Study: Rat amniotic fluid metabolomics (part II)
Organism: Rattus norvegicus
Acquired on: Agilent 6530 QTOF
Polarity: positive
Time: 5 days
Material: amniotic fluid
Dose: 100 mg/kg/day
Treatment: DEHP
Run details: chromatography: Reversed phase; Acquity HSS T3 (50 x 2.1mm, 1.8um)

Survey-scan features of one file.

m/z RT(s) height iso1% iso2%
479.336 1179 3.3e3 35 -
249.183 1182 1.9e3 - -
178.094 1182 5.4e3 - -
325.203 1182 3.5e3 24 -
221.151 1182 2.0e3 - -
319.224 1183 2.0e3 - -
214.918 1183 3.1e3 - -
349.060 1184 3.5e3 - -
258.279 1184 3.0e3 21 -
200.025 1186 2.7e3 - -
335.222 1186 1.8e3 - -
156.990 1187 2.3e3 - -
253.178 1187 2.2e3 - -
539.110 1187 1.7e3 - -
333.174 1188 1.8e3 - -
173.971 1189 1.7e3 - -
159.072 1190 2.5e3 - -
363.150 1190 4.0e3 32 -
358.169 1190 3.6e3 - -
57.071 1190 2.2e3 - -
317.146 1191 3.1e3 31 -
296.222 1191 2.5e3 - -
257.110 1191 2.7e3 21 -
299.119 1192 4.2e3 22 -
257.107 1192 3.0e3 - -
797.485 1192 2.5e3 47 -
211.102 1193 2.5e3 - -
335.219 1193 2.3e3 - -
321.691 1193 2.0e3 - -
351.245 1193 1.9e3 - -
298.133 1193 1.8e3 - -
560.291 1193 1.8e3 58 -
520.838 1193 7.6e3 70 -
463.342 1193 6.9e3 34 -
445.331 1193 6.8e3 37 -
691.446 1193 6.6e3 46 15
622.302 1193 4.2e3 - -
612.291 1193 3.4e3 53 34
512.398 1193 2.8e3 40 -
774.486 1193 2.7e3 103 -
569.297 1193 2.5e3 38 -
740.496 1193 2.5e3 86 -
561.291 1193 2.5e3 27 35
628.368 1193 2.2e3 58 -
981.665 1193 1.8e3 63 -
624.316 1194 5.1e3 45 -
961.695 1194 4.3e3 63 25
519.309 1194 3.7e3 38 -
526.410 1194 3.3e3 43 -
335.224 1194 2.3e3 - -
626.305 1194 2.3e3 37 -
522.324 1194 2.2e3 47 -
623.314 1194 2.2e3 - -
625.312 1194 2.1e3 - -
610.320 1194 2.0e3 55 -
571.321 1194 1.9e3 - -
581.278 1194 1.8e3 - -
565.803 1194 3.1e3 - -
596.304 1194 1.9e3 - -
281.182 1195 2.5e3 - -
321.235 1196 2.2e3 - -
281.199 1196 1.9e3 - -
144.983 1197 3.4e3 - -
372.311 1198 1.8e3 - -
332.332 1199 4.0e3 30 -
117.958 1200 1.9e3 - -
328.146 1200 2.2e3 46 -
139.972 1201 2.1e3 - -
228.589 1204 6.3e3 32 -
208.076 1204 2.4e3 - -
271.167 1205 3.6e3 23 -
415.142 1205 1.8e3 - -
365.137 1205 7.9e3 23 -
185.099 1205 2.6e3 - -
301.143 1206 4.1e3 18 -
263.173 1206 2.5e3 - -
139.972 1206 2.1e3 - -
285.148 1207 2.3e3 - -
335.224 1207 2.0e3 - -
757.354 1208 1.9e3 41 -
140.962 1209 2.8e3 - -
310.235 1210 2.7e3 - -
321.238 1210 2.0e3 - -
151.036 1210 2.7e3 - -
267.191 1211 1.7e3 - -
142.974 1215 4.3e3 - -
140.962 1216 2.7e3 - -
266.210 1217 2.2e3 - -
129.027 1217 3.9e3 - -
291.193 1218 1.8e3 26 -
255.195 1219 3.5e3 18 -
265.182 1219 1.7e3 - -
325.182 1220 2.1e3 - -
267.194 1220 2.8e3 - -
152.948 1220 2.0e3 - -
98.964 1221 1.7e3 - -
200.201 1223 6.6e3 - -
332.331 1223 4.4e3 34 -
127.985 1223 5.8e3 - -
222.182 1223 3.9e3 - -
289.179 1224 2.3e3 - -
214.918 1227 3.5e3 - -
185.996 1227 1.7e3 - -
398.327 1229 2.6e3 - -
923.019 1229 1.8e3 - -
139.971 1229 1.8e3 - -
163.076 1230 5.0e3 - -
211.568 1231 2.2e3 - -
329.171 1231 1.7e3 - -
282.278 1233 2.6e3 - -
140.962 1234 3.2e3 - -
322.271 1234 2.3e3 - -
295.222 1234 1.9e3 - -
299.216 1235 1.8e3 - -
267.177 1236 3.7e3 22 -
211.109 1236 1.9e3 - -
139.974 1238 2.0e3 - -
324.220 1240 2.4e3 - -
317.121 1240 1.7e3 - -
149.023 1241 8.5e3 - -
579.293 1241 5.3e3 29 -
57.071 1241 5.3e3 - -
363.113 1241 4.5e3 25 -
200.083 1241 3.9e3 - -
129.027 1241 3.7e3 - -
179.572 1241 1.8e3 - -
335.236 1241 1.6e3 - -
355.240 1242 1.8e3 - -
295.216 1243 1.7e3 - -
142.029 1244 2.6e3 - -
185.112 1244 1.7e3 - -
355.235 1245 2.0e3 - -
91.055 1245 5.0e3 - -
261.046 1245 1.8e3 - -
647.262 1245 1.6e3 39 -
302.070 1246 2.9e3 - -
339.248 1246 2.8e3 35 -
358.201 1246 1.9e3 - -
156.990 1248 2.8e3 - -
269.210 1248 2.4e3 - -
579.293 1250 6.0e3 41 -
363.113 1250 4.5e3 20 -
324.222 1250 2.4e3 - -
269.213 1250 2.0e3 - -
86.960 1250 1.9e3 - -
179.571 1251 5.5e3 - -
200.084 1251 4.1e3 22 -
280.162 1251 3.9e3 - -
317.117 1251 2.1e3 - -
185.993 1252 2.3e3 - -
309.233 1252 1.6e3 - -
923.013 1252 1.8e3 - -
295.221 1254 2.1e3 - -
142.030 1257 2.7e3 - -
111.010 1257 2.0e3 - -
185.996 1257 1.9e3 - -
235.168 1257 2.1e3 - -
139.977 1258 1.7e3 - -
174.963 1258 1.7e3 - -
324.256 1258 2.2e3 - -
311.216 1258 2.1e3 - -
309.228 1258 1.7e3 - -
302.306 1259 4.8e3 22 -
311.221 1259 2.2e3 - -
140.962 1259 3.3e3 - -
173.969 1259 2.0e3 - -
281.215 1260 1.8e3 - -
378.241 1261 1.8e3 - -
309.231 1261 1.7e3 - -
273.183 1261 1.7e3 - -
129.029 1263 2.8e3 - -
343.331 1263 2.4e3 30 -
424.343 1263 2.0e3 37 -
185.993 1264 2.0e3 - -
185.110 1264 1.6e3 - -
142.980 1265 3.9e3 - -
339.248 1265 2.1e3 - -
117.957 1265 1.9e3 - -
178.121 1265 1.9e3 - -
335.235 1265 1.9e3 - -
266.144 1266 2.8e3 - -
174.956 1266 1.8e3 - -
389.195 1266 5.2e3 26 -
323.244 1266 2.1e3 - -
206.167 1266 2.1e3 - -
448.342 1266 1.9e3 36 -
505.272 1267 3.4e3 30 -
188.978 1267 1.8e3 - -
312.363 1267 2.2e3 - -
225.180 1267 1.7e3 - -
156.987 1268 2.6e3 - -
175.604 1268 2.1e3 - -
253.214 1268 4.1e3 20 -
291.194 1268 3.1e3 - -
142.029 1268 2.6e3 - -
287.154 1268 1.9e3 - -
279.212 1268 1.6e3 - -
251.196 1269 1.7e3 - -
139.976 1270 1.9e3 - -
305.245 1270 2.5e3 - -
265.181 1271 2.1e3 - -
339.249 1271 8.0e3 23 -
355.230 1271 4.9e3 - -
198.623 1271 3.0e3 - -
309.223 1271 2.1e3 - -
339.252 1272 7.5e3 24 -
198.625 1272 3.3e3 - -
178.116 1272 3.2e3 - -
279.215 1272 1.9e3 - -
241.216 1272 1.6e3 - -
402.358 1273 6.0e3 29 -
140.962 1273 3.9e3 - -
156.990 1273 2.6e3 - -
142.031 1274 2.6e3 - -
265.185 1274 1.8e3 - -
118.086 1275 1.7e3 - -
371.327 1275 5.0e3 - -
393.309 1275 4.4e3 30 -
372.346 1276 7.8e3 27 -
351.246 1276 2.3e3 - -
353.246 1276 2.3e3 - -
143.029 1278 2.9e3 - -
174.957 1278 1.9e3 - -
400.343 1279 7.0e3 27 -
253.632 1279 2.6e3 - -
468.310 1279 2.5e3 - -
338.252 1279 1.8e3 - -
142.029 1280 2.9e3 - -
325.235 1280 2.7e3 - -
185.112 1280 2.2e3 - -
335.239 1281 2.8e3 31 -
249.183 1282 2.8e3 - -
253.215 1282 1.8e3 - -
247.227 1282 5.3e3 20 -
369.250 1282 2.7e3 - -
352.221 1282 2.0e3 - -
176.610 1282 1.8e3 - -
237.219 1282 1.7e3 - -
255.230 1283 5.1e3 - -
311.195 1283 4.8e3 - -
143.090 1283 2.8e3 - -
353.253 1283 2.2e3 - -
117.955 1283 2.0e3 - -
367.245 1283 1.6e3 - -
369.244 1283 2.8e3 - -
367.238 1283 1.7e3 - -
263.198 1284 3.4e3 22 -
140.069 1284 2.4e3 - -
279.222 1284 2.0e3 - -
382.441 1285 3.0e3 36 -
283.235 1285 2.4e3 - -
346.137 1285 1.8e3 - -
395.246 1285 1.8e3 - -
157.576 1286 3.2e3 - -
355.243 1286 2.6e3 - -
444.308 1286 2.1e3 - -
360.361 1286 1.9e3 - -
319.225 1286 7.3e3 - -
337.109 1286 6.3e3 - -
483.203 1286 4.3e3 23 -
101.096 1286 1.7e3 - -
320.232 1286 1.6e3 - -
311.190 1287 2.9e3 - -
156.987 1287 3.1e3 - -
129.027 1288 2.6e3 - -
297.230 1288 1.9e3 - -
583.255 1288 3.6e3 33 -
317.208 1288 3.4e3 - -
355.247 1288 2.0e3 - -
343.223 1289 3.3e3 28 -
253.212 1289 2.2e3 - -
645.292 1289 2.1e3 48 -
127.985 1289 6.2e3 - -
349.235 1289 2.2e3 - -
151.037 1289 2.2e3 - -
281.229 1289 2.2e3 - -
375.212 1290 2.1e3 - -
426.357 1290 4.0e3 - -
281.221 1290 2.0e3 - -
168.016 1291 2.8e3 - -
279.222 1291 2.7e3 - -
311.212 1291 2.2e3 - -
310.237 1291 4.8e3 - -
186.596 1291 4.0e3 - -
331.176 1291 2.4e3 - -
413.195 1291 1.6e3 - -
324.256 1292 2.5e3 - -
139.978 1292 2.3e3 - -
353.252 1292 1.8e3 - -
307.237 1292 1.8e3 - -
284.241 1292 2.2e3 - -
86.959 1292 2.0e3 - -
368.352 1293 4.0e3 40 -
316.174 1294 3.7e3 - -
490.292 1294 7.7e3 29 14
357.260 1294 2.2e3 - -
355.253 1294 2.0e3 - -
338.241 1294 1.8e3 - -
167.128 1294 1.7e3 - -
295.608 1294 1.7e3 - -
447.362 1295 2.0e3 36 -
361.237 1295 1.7e3 - -
144.983 1296 4.5e3 - -
279.216 1296 2.5e3 - -
359.252 1296 1.7e3 - -
311.198 1297 3.7e3 - -
129.028 1297 2.2e3 - -
185.108 1297 2.7e3 - -
117.956 1297 2.3e3 - -
324.255 1297 1.8e3 - -
296.218 1297 1.7e3 - -
322.270 1298 6.4e3 - -
142.984 1298 5.3e3 - -
156.986 1298 3.1e3 - -
317.207 1298 2.3e3 - -
187.984 1298 1.9e3 - -
338.248 1298 1.7e3 - -
293.209 1298 6.7e3 - -
147.979 1298 1.7e3 - -
281.212 1299 6.9e3 - -
133.974 1299 1.8e3 - -
140.961 1299 4.6e3 - -
351.250 1299 3.7e3 - -
306.249 1299 2.6e3 - -
283.252 1299 1.9e3 - -
203.053 1300 2.6e3 - -
297.237 1300 1.7e3 - -
147.952 1301 2.4e3 - -
206.632 1301 2.2e3 - -
459.356 1302 2.0e3 - -
322.269 1302 4.9e3 - -
307.226 1302 4.9e3 - -
257.093 1302 4.4e3 - -
353.261 1302 2.7e3 - -
293.227 1303 7.0e3 - -
449.301 1303 5.1e3 54 -
163.089 1303 4.6e3 - -
657.387 1303 4.5e3 41 -
404.186 1303 3.9e3 - -
262.171 1303 3.6e3 - -
377.194 1303 3.4e3 - -
361.148 1303 2.7e3 - -
357.199 1303 1.7e3 - -
71.049 1303 2.2e3 - -
395.272 1303 1.7e3 - -
369.383 1304 6.4e3 32 -
329.219 1304 2.0e3 - -
144.065 1304 2.5e3 - -
303.229 1305 2.1e3 - -
297.242 1305 2.0e3 - -
161.102 1305 2.5e3 - -
285.138 1306 6.4e3 19 16
140.583 1306 4.0e3 - -
296.131 1306 3.5e3 - -
339.248 1306 2.9e3 - -
326.171 1306 2.7e3 - -
271.158 1306 2.3e3 - -
399.251 1306 1.9e3 - -
141.083 1306 1.7e3 - -
385.379 1306 6.5e3 - -
394.328 1306 4.1e3 - -
298.135 1306 3.4e3 - -
290.639 1306 2.5e3 - -
296.215 1306 2.1e3 - -
203.057 1306 2.0e3 - -
542.321 1306 2.0e3 - -
278.639 1307 3.0e3 - -
518.324 1307 2.8e3 38 -
493.313 1307 1.8e3 - -
380.257 1307 7.6e3 30 -
263.197 1307 3.5e3 - -
322.250 1307 2.2e3 - -
308.229 1307 1.9e3 - -
230.118 1307 1.9e3 - -
373.234 1308 2.4e3 - -
383.265 1308 2.3e3 - -
441.231 1309 3.0e3 - -
537.339 1309 3.0e3 38 -
428.372 1310 2.8e3 - -
322.245 1310 2.7e3 - -
275.135 1310 2.0e3 - -
336.254 1310 1.7e3 - -
425.217 1310 6.5e3 - -
267.146 1310 6.5e3 - -
341.230 1310 3.8e3 - -
139.976 1310 2.9e3 - -
369.247 1310 2.0e3 - -
278.640 1310 1.6e3 - -
293.214 1311 4.6e3 - -
581.366 1311 3.0e3 28 -
399.265 1311 2.5e3 - -
315.194 1311 1.6e3 - -
452.280 1311 1.9e3 - -
353.262 1312 3.5e3 - -
245.615 1312 2.0e3 - -
144.978 1312 4.1e3 - -
395.247 1312 2.3e3 - -
255.230 1312 2.0e3 - -
302.225 1313 4.5e3 - -
310.219 1313 3.3e3 - -
